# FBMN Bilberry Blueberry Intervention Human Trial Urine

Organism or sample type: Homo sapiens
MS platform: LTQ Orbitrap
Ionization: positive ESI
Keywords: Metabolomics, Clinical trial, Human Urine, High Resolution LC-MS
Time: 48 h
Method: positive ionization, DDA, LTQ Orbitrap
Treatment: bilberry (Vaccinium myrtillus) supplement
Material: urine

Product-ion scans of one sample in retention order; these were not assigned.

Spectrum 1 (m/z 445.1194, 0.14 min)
168.047:10 195.990:12 196.064:20 196.122:11 196.166:13 196.244:10 200.127:16 270.173:18 324.288:10 341.018:43 342.952:16 352.877:16 409.255:12 429.088:100

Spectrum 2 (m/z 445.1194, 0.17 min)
120.088:17 195.974:16 196.016:12 196.059:18 196.172:17 196.253:15 200.126:19 270.194:21 341.028:50 342.965:17 348.920:11 352.911:17 409.294:18 429.088:100

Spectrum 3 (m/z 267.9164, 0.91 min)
93.945:22 93.953:15 93.972:22 93.979:20 93.995:15 94.006:14 94.031:14 120.094:16 196.024:13 196.045:17 196.102:13 196.245:12 200.127:17 226.890:100

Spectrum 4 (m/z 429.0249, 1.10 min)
196.017:6 196.064:5 196.097:7 196.137:5 196.163:5 200.129:8 236.998:100 270.200:6 318.923:7 341.025:16 342.960:9 352.928:6 359.029:13 409.299:5

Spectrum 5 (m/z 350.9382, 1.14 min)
93.946:14 93.999:13 94.031:12 94.058:9 158.912:54 196.164:15 196.179:9 200.128:11 230.990:25 252.972:100 270.213:12 291.013:15 341.021:22 341.063:19

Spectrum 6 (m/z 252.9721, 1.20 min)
55.004:17 55.009:17 93.920:20 93.923:16 93.940:18 93.980:17 94.029:16 120.086:16 195.946:15 196.028:16 196.143:15 196.223:16 200.127:18 234.961:100

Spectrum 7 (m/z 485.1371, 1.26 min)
196.026:7 196.076:6 196.130:6 196.196:7 200.128:7 235.020:8 270.182:10 298.052:100 341.030:22 342.966:7 352.890:8 365.104:7 466.819:11 474.880:5

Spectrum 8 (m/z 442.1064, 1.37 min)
196.067:7 196.090:11 196.145:5 196.194:7 200.126:7 285.069:100 295.053:8 309.068:10 313.064:17 321.976:12 327.079:5 341.041:27 342.963:9 424.086:6

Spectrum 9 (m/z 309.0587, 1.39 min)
93.933:8 93.939:11 93.972:14 93.977:8 93.999:9 94.025:9 181.010:10 196.029:10 196.153:9 199.021:100 200.128:12 211.034:20 229.044:11 270.213:9

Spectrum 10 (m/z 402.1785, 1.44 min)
120.088:6 196.070:10 196.153:9 196.218:6 196.238:9 200.129:11 208.097:7 226.143:100 270.196:9 341.009:15 341.051:19 341.084:8 342.975:8 352.908:8

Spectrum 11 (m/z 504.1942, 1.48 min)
196.043:15 196.069:11 196.152:13 196.232:11 200.128:16 270.203:18 271.092:24 341.032:45 342.970:16 348.914:11 352.915:16 389.130:100 409.303:12 466.819:22

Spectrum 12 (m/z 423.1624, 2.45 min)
120.106:9 196.004:13 196.049:16 196.079:13 196.109:14 196.167:15 196.249:11 200.133:14 227.102:100 250.205:10 270.233:10 340.997:45 342.982:12 352.953:13

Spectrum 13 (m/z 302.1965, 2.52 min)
93.948:14 93.954:15 93.980:14 93.987:15 94.000:11 94.014:12 94.041:18 94.068:11 196.062:14 196.114:15 196.178:12 200.135:11 225.112:100 258.112:23

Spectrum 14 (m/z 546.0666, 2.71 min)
195.975:14 196.020:10 196.050:13 196.082:9 196.098:10 196.142:13 200.134:19 270.211:14 341.017:48 342.969:16 377.029:100 466.815:26 474.924:12 480.372:11

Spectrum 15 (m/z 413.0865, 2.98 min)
120.162:8 131.148:8 131.167:9 168.057:7 195.888:11 195.968:13 196.069:8 196.084:9 196.165:8 200.135:18 237.055:100 323.957:8 341.040:35 342.972:11

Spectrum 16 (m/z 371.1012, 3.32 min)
93.869:23 93.921:14 93.967:13 120.098:13 131.106:14 131.139:13 195.904:17 200.134:17 270.217:13 340.994:28 341.034:36 342.972:17 352.932:14 355.069:100

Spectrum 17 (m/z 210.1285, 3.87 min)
54.891:17 54.898:11 54.902:10 54.907:21 54.910:24 54.923:17 54.930:14 54.941:14 54.953:10 93.891:10 191.089:30 192.095:100 193.102:52 200.134:10

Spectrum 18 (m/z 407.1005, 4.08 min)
131.144:3 131.176:3 167.070:3 185.081:22 195.855:3 200.135:3 218.085:3 231.068:100 239.113:3 278.142:7 302.106:8 306.101:6 341.022:9 398.240:16

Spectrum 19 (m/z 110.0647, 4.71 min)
54.891:3 54.898:4 54.901:3 54.906:4 54.909:4 54.915:4 54.918:4 54.924:3 54.928:4 54.939:3 54.963:3 58.070:9 82.070:100 100.080:72

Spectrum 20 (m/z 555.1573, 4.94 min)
195.851:13 195.917:9 196.041:13 196.123:10 200.138:14 270.203:10 330.149:10 341.080:41 342.963:13 352.922:12 354.181:33 409.299:10 466.808:20 475.200:100

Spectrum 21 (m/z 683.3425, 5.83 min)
195.876:16 200.143:17 270.222:15 341.028:48 352.940:15 403.201:27 421.207:22 466.830:21 534.238:100 552.247:45 571.702:29 647.317:19 665.332:45 672.233:36

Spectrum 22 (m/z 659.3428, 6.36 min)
196.016:12 196.075:10 200.140:9 263.142:7 323.898:7 341.077:35 342.970:11 431.232:100 466.817:16 474.925:8 528.247:40 571.675:11 571.736:11 641.331:13

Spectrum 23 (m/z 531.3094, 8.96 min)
195.812:17 195.856:14 195.932:18 196.012:12 200.146:17 207.174:11 270.210:13 309.206:100 323.673:13 341.073:52 342.977:15 354.262:16 466.830:22 474.920:14

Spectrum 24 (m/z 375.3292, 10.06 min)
93.867:3 93.894:4 93.920:3 130.999:3 131.027:4 131.042:4 131.111:3 168.062:3 195.807:3 200.151:4 211.205:26 313.237:100 341.091:13 342.985:5

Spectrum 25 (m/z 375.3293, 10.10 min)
93.880:4 93.888:4 93.914:4 130.994:4 131.035:5 195.836:4 195.917:5 200.151:4 211.205:23 270.235:5 313.237:100 341.128:15 342.980:6 352.959:4

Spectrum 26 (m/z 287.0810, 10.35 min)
93.866:13 94.880:13 120.082:15 130.939:11 130.975:11 130.982:12 131.040:14 131.084:10 142.908:11 177.067:100 195.776:13 195.860:15 200.151:16 270.185:16

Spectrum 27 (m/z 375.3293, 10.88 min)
93.859:15 93.887:14 93.899:14 120.090:14 131.096:16 195.791:16 195.811:14 200.148:18 211.205:23 270.200:17 313.237:100 341.171:41 342.974:17 352.916:16

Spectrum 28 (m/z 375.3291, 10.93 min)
93.875:13 93.898:12 130.983:11 131.026:15 131.080:13 143.019:11 195.815:12 195.838:15 195.913:11 200.149:18 211.206:24 313.237:100 341.157:54 342.995:11

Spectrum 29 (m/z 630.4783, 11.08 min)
172.919:12 195.799:13 195.879:12 200.150:18 270.186:20 341.177:51 342.981:19 352.894:17 409.272:12 459.280:12 466.833:23 474.917:15 571.628:30 613.451:100

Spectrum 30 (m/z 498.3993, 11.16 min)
130.975:4 130.998:5 131.044:4 131.100:5 195.797:4 195.840:4 195.923:4 200.152:6 341.169:18 342.979:7 352.949:4 466.832:8 474.915:5 481.373:100

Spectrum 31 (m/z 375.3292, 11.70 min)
93.877:17 190.973:30 190.990:32 190.999:32 191.015:21 195.841:19 200.155:15 211.205:28 270.196:20 313.237:100 341.162:36 341.184:38 342.984:19 352.908:19
